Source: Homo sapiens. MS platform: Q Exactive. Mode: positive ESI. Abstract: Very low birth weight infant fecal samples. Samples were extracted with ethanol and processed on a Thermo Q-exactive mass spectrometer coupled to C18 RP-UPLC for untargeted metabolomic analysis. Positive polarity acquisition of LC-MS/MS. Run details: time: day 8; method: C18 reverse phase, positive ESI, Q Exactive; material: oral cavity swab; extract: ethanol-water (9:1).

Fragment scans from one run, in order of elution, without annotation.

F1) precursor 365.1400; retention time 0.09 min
67.937:5 72.091:5 365.137:100

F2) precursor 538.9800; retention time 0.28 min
80.948:61 185.042:4 196.865:7 203.053:10 303.008:3 324.991:7 365.106:100 366.109:15 382.950:11 423.064:4

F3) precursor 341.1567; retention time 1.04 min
99.080:8 112.050:41 114.091:18 181.084:56 182.087:44 183.101:14 210.124:32 257.982:4 323.148:10 341.157:100

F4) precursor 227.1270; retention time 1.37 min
95.049:49 99.044:51 109.065:75 109.101:42 123.080:58 125.060:62 127.075:42 165.091:74 183.101:100 227.125:85

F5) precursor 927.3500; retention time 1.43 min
303.090:15 321.101:83 322.105:6 339.112:60 340.115:9 345.099:4 363.113:31 364.116:6 483.154:100 484.157:22

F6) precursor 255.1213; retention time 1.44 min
95.049:13 99.044:14 109.065:19 135.080:21 191.106:14 191.143:18 195.101:17 219.102:14 237.111:14 255.120:100

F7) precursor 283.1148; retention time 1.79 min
95.049:4 99.044:5 109.065:3 123.081:2 165.090:2 205.122:2 247.133:4 265.141:49 266.144:8 283.115:100

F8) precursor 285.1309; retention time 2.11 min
95.049:18 97.065:16 99.044:24 101.060:14 109.065:15 123.080:16 141.091:16 199.096:18 251.128:17 285.131:100

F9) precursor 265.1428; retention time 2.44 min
95.049:11 95.086:12 99.044:20 109.065:13 119.086:12 123.080:13 161.096:12 205.122:16 247.133:24 265.141:100

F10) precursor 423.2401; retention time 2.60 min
59.050:10 85.065:9 95.049:9 95.086:12 99.044:14 107.086:11 109.065:11 123.080:10 125.096:15 423.240:100

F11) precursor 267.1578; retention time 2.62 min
99.044:18 107.086:13 109.065:14 121.101:12 123.080:13 149.096:12 209.117:13 231.138:13 249.148:18 267.157:100

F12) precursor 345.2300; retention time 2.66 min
99.044:64 107.085:71 123.080:90 125.096:87 127.112:70 155.107:71 189.127:61 275.200:73 293.211:58 311.221:100

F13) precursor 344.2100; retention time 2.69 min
95.085:60 99.044:58 107.085:58 123.080:78 125.096:57 139.075:58 183.102:100 267.159:88 309.169:57 327.180:54

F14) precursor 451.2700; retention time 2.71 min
99.044:9 107.085:8 109.065:8 125.096:14 189.112:7 213.112:7 227.128:11 245.138:7 251.125:8 451.275:100

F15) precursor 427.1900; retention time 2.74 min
59.050:10 95.049:7 99.044:10 107.086:7 109.065:8 123.080:7 125.096:9 153.091:6 183.102:6 427.193:100

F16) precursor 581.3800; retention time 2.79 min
81.070:62 95.049:55 107.085:55 109.065:64 123.080:70 125.096:100 167.070:66 227.128:67 245.138:57 465.284:66

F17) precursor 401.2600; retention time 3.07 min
81.070:63 93.070:51 95.086:62 97.101:69 99.044:94 107.086:65 121.101:65 125.096:100 133.101:50 139.112:62

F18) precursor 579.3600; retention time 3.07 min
81.070:13 83.086:13 95.086:16 97.101:14 107.086:15 125.096:26 227.128:17 245.137:14 463.267:14 579.354:100

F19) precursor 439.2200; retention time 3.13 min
83.086:29 93.070:31 95.086:39 107.085:31 125.096:36 149.096:30 163.112:32 213.112:29 227.128:39 439.226:100

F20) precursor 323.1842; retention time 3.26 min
93.070:38 95.085:40 99.044:52 99.080:46 107.085:44 109.065:36 123.080:40 135.080:40 153.091:38 323.183:100

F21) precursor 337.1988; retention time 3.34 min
81.070:16 85.065:18 95.085:18 99.080:16 107.085:21 109.065:17 125.096:20 209.079:20 319.190:17 337.198:100

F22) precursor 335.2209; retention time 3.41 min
85.065:11 93.070:10 95.085:15 107.085:10 109.101:18 123.080:13 125.096:15 155.107:16 173.117:30 335.218:100

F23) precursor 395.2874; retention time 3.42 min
93.070:65 95.085:70 99.044:98 107.085:91 109.065:63 123.080:82 125.096:100 127.112:74 149.096:62 209.117:66

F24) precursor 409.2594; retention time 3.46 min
69.070:26 89.060:28 93.070:30 95.086:35 99.044:39 107.086:33 109.101:29 123.080:32 125.096:37 409.256:100

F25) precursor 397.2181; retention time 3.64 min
81.070:10 95.086:12 107.086:11 109.101:13 119.086:13 125.096:14 127.112:14 197.079:13 209.117:11 397.219:100

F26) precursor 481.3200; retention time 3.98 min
81.070:49 93.070:52 95.086:63 99.080:44 107.086:65 109.101:48 121.101:47 123.081:43 125.096:56 481.323:100

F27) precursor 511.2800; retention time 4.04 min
81.070:41 93.070:40 95.086:45 99.044:41 107.086:45 109.101:43 123.080:33 125.096:56 127.112:37 511.285:100

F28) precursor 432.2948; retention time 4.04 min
81.070:93 93.070:66 95.086:99 99.081:73 107.086:72 109.101:100 125.096:97 133.101:83 151.112:58 253.143:71

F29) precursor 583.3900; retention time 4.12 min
81.070:31 89.060:44 93.070:34 95.086:36 107.086:39 109.101:32 125.096:58 193.122:49 227.128:32 583.385:100

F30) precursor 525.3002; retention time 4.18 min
81.070:10 93.070:10 95.086:13 107.086:15 109.101:14 121.101:9 125.096:15 127.112:12 163.112:8 525.302:100

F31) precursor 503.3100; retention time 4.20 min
71.086:73 81.070:75 83.086:81 95.086:85 97.101:75 109.101:66 111.081:64 125.096:100 189.112:61 213.112:75

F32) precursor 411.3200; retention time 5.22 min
81.070:43 95.085:90 107.086:59 109.101:68 119.085:52 121.101:84 133.101:62 135.117:45 201.164:46 411.317:100

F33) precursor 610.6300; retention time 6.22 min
232.823:8 247.257:7 281.295:45 282.277:90 299.304:15 309.327:14 310.308:100 311.314:9 327.338:26 565.564:34

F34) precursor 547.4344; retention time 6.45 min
90.977:5 107.967:3 158.964:3 263.161:100 264.164:16 451.286:3 547.436:23

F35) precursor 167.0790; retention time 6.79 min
84.045:3 87.044:62 109.076:4 124.087:100 125.071:9 125.082:16 125.091:9 167.079:41

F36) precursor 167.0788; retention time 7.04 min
84.044:3 87.044:39 124.087:100 125.071:9 125.082:14 125.090:6 167.079:29

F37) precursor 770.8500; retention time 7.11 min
57.034:4 59.050:20 87.045:3 90.977:42 158.964:53 226.951:100 362.926:14 382.398:4 632.271:4 648.583:4

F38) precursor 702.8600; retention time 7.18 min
59.050:4 89.060:4 90.977:48 158.964:54 226.952:100 362.927:14

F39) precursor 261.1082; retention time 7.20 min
87.044:46 90.977:14 101.060:16 107.967:11 261.108:100

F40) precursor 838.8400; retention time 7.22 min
59.050:10 90.977:40 158.964:45 226.951:100 298.709:5 318.068:5 362.926:18 368.144:5 430.912:9 453.063:5

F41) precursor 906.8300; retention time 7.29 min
90.977:37 158.964:45 226.952:100 266.014:7 358.920:9 360.406:7 362.926:13 430.913:10 546.392:8 897.945:8

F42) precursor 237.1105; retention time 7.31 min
82.945:7 87.044:7 194.097:34 195.105:14 237.110:100

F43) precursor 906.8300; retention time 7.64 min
90.977:48 115.969:3 158.964:52 226.951:100 362.926:16 413.050:4 430.912:7 589.736:4 884.405:4

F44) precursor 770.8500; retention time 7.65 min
90.977:47 158.964:57 226.952:100 362.926:14 430.917:5

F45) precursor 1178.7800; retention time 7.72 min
90.977:30 158.964:39 226.951:100 362.927:14 430.912:12
